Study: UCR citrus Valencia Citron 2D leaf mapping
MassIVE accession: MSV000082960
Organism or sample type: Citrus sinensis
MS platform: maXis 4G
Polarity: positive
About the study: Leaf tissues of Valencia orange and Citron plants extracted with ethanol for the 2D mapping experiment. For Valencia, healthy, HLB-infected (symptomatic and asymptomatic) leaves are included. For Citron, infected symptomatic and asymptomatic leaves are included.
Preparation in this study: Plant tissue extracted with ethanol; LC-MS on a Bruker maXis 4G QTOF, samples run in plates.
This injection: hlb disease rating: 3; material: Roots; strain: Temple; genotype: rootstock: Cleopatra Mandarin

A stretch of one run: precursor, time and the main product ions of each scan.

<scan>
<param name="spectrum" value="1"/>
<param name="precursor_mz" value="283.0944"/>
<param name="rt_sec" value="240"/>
<mz_array>78.032 127.039 129.082 162.128 170.024 170.093 180.082 181.084 183.102 194.081 195.863 196.112 201.126 217.974 224.109 248.101 248.146 249.155 262.105 266.156 270.019 281.091</mz_array>
<intensity_array>16.3 19.7 12.5 13.9 13.9 12.5 33.6 26.9 12.5 12.0 21.6 100.0 12.0 12.0 27.9 13.0 12.0 19.2 16.3 38.0 13.5 14.4</intensity_array>
</scan>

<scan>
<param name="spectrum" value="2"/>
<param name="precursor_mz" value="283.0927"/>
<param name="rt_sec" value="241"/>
<mz_array>147.035 180.083 181.089 182.090 183.104 184.112 196.109 209.105 210.124 215.057 223.117 226.125 236.133 253.076 254.085 262.049 264.107 266.161 267.105 267.144 268.103 283.095</mz_array>
<intensity_array>6.9 24.9 53.5 12.7 11.8 7.2 93.4 8.7 13.6 8.1 7.2 9.0 12.7 10.7 7.2 9.8 9.0 17.6 7.2 8.1 10.4 100.0</intensity_array>
</scan>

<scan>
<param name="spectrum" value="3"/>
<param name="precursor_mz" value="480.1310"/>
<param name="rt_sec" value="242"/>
<mz_array>133.062 158.111 190.079 191.086 202.085 203.068 207.074 212.109 219.014 231.096 236.058 239.093 240.097 244.133 257.060 272.126 273.117 286.089 290.146 304.102 477.201 480.132</mz_array>
<intensity_array>5.6 4.0 5.7 4.5 6.9 7.4 4.0 7.5 6.3 5.7 4.5 10.1 5.7 8.7 4.3 100.0 8.2 5.0 4.0 9.7 5.2 50.9</intensity_array>
</scan>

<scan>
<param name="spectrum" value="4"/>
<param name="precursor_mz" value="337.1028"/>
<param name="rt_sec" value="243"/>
<mz_array>114.022 170.994 173.078 175.072 179.141 191.114 197.122 201.163 217.049 237.020 248.093 252.130 269.096 273.109 277.216 288.051 291.115 302.183 314.118 327.373 328.139 337.105</mz_array>
<intensity_array>6.0 5.5 7.1 5.8 14.7 6.3 6.6 5.5 5.8 7.3 5.5 7.6 7.9 6.3 6.8 6.3 12.9 5.5 9.4 8.7 6.3 100.0</intensity_array>
</scan>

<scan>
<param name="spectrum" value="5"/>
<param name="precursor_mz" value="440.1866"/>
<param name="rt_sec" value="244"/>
<mz_array>85.027 111.080 134.060 166.073 183.104 195.018 195.117 197.130 203.068 228.110 230.042 247.126 261.145 269.070 299.045 314.041 331.094 349.120 356.073 399.678 421.236 440.190</mz_array>
<intensity_array>7.6 10.1 13.6 7.6 8.1 14.1 11.8 8.8 9.1 7.6 13.4 7.3 7.3 8.1 7.3 7.3 8.1 8.8 7.8 8.8 10.6 100.0</intensity_array>
</scan>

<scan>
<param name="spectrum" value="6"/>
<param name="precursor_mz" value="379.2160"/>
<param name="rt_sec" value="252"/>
<mz_array>86.096 87.102 120.082 121.077 148.078 157.045 185.100 191.021 197.124 217.129 238.165 245.128 250.101 251.128 256.143 272.161 278.092 278.151 325.212 352.665 356.110 373.189</mz_array>
<intensity_array>100.0 12.1 28.2 13.0 15.2 13.9 12.6 14.8 21.5 26.5 17.9 20.6 12.6 21.5 12.6 12.6 15.7 25.6 13.5 12.6 20.6 30.5</intensity_array>
</scan>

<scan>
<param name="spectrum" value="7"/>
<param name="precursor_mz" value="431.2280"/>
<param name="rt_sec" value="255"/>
<mz_array>83.050 112.050 123.080 169.086 170.085 177.052 183.114 187.091 188.096 216.170 227.125 245.134 247.142 267.175 299.102 307.110 309.154 354.205 361.137 403.169 411.040 431.229</mz_array>
<intensity_array>15.7 9.2 7.9 13.1 7.6 8.7 8.4 25.7 13.1 8.7 17.6 14.4 10.8 9.7 10.0 7.9 8.9 9.2 10.8 8.1 8.4 100.0</intensity_array>
</scan>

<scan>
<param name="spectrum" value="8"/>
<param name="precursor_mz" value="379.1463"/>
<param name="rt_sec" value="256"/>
<mz_array>98.975 116.987 119.081 145.062 145.100 158.996 161.061 177.006 195.014 219.014 285.123 299.114 307.120 307.209 316.125 317.114 325.130 329.117 338.119 347.125 348.127 352.239</mz_array>
<intensity_array>8.6 8.4 4.7 4.5 5.4 27.3 7.9 33.5 9.0 8.2 8.6 4.8 45.1 5.0 65.3 4.8 29.0 7.3 14.3 100.0 10.1 4.8</intensity_array>
</scan>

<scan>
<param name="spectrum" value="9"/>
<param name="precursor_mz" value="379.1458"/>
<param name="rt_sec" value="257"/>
<mz_array>158.995 171.115 177.004 189.007 194.024 206.107 242.084 251.093 259.161 272.121 274.121 285.119 307.121 308.106 316.122 321.066 325.132 331.159 338.120 347.124 360.161 377.207</mz_array>
<intensity_array>38.5 12.1 52.2 13.5 12.9 10.7 16.2 10.4 14.0 15.7 13.5 10.2 47.5 26.9 55.8 10.2 51.1 10.2 28.9 100.0 10.4 11.3</intensity_array>
</scan>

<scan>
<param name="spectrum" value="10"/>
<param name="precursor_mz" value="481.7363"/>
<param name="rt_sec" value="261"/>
<mz_array>121.102 152.069 244.101 252.135 270.076 305.116 306.146 354.651 411.203 411.701 424.709 452.729 458.738 466.737 467.232 467.738 468.247 472.733 473.235 473.738 479.752 481.737</mz_array>
<intensity_array>1.8 2.3 1.6 1.9 1.8 1.7 2.0 2.6 2.2 2.0 2.1 2.4 2.7 3.3 2.2 2.3 3.5 7.2 4.8 3.9 1.6 100.0</intensity_array>
</scan>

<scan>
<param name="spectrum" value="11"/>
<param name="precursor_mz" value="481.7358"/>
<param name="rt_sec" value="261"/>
<mz_array>225.052 288.093 305.115 339.133 404.708 410.691 411.199 416.185 453.230 458.730 459.232 466.732 467.227 467.739 468.243 469.248 472.730 473.234 473.730 474.732 475.246 481.736</mz_array>
<intensity_array>1.1 1.1 1.2 1.3 1.2 1.2 1.3 1.9 1.2 2.1 1.1 4.9 1.9 4.2 2.1 1.5 11.8 5.9 1.2 2.6 1.8 100.0</intensity_array>
</scan>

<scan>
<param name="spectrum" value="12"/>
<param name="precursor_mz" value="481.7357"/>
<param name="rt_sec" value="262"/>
<mz_array>149.056 275.106 305.121 354.656 395.718 411.198 424.209 452.737 458.731 459.745 466.728 467.230 467.738 468.235 472.664 472.732 473.235 473.736 474.234 474.740 475.247 481.735</mz_array>
<intensity_array>1.1 1.1 1.2 1.2 1.3 2.4 1.3 1.6 2.3 1.1 4.3 3.5 2.0 3.3 1.1 8.2 8.1 4.1 1.2 2.4 1.5 100.0</intensity_array>
</scan>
